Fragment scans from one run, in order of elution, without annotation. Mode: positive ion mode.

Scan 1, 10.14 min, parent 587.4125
VS (>50%): 587.413
W (<5%): 306.275

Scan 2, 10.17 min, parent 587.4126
VS (>50%): 587.413
W (<5%): 585.400

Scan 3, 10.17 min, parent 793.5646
VS (>50%): 793.564

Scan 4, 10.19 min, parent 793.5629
VS (>50%): 793.563
W (<5%): 184.071

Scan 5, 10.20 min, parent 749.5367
VS (>50%): 749.536
W (<5%): 749.411

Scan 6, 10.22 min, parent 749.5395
VS (>50%): 749.539
W (<5%): 747.520

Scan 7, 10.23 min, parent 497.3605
VS (>50%): 381.277, 497.363
S (20-50%): 379.263, 382.279, 495.349, 423.288

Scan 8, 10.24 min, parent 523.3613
VS (>50%): 523.360
M (5-20%): 521.350

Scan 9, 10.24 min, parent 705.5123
VS (>50%): 705.510
W (<5%): 184.074, 223.067, 309.280

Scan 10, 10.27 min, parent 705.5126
VS (>50%): 705.511
W (<5%): 703.491, 184.075, 309.279

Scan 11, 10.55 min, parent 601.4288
VS (>50%): 601.427
M (5-20%): 599.447, 135.044

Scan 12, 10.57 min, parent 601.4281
VS (>50%): 601.428
M (5-20%): 135.044

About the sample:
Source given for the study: Homo sapiens
Acquired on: maXis
Preparation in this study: Dust extracts analysed by reversed-phase LC on a Bruker maXis QTOF, positive mode data-dependent MS/MS, m/z 50-2000, 16 min gradient.
Run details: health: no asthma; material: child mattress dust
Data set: Mattress Dust
Tags: asthma
MassIVE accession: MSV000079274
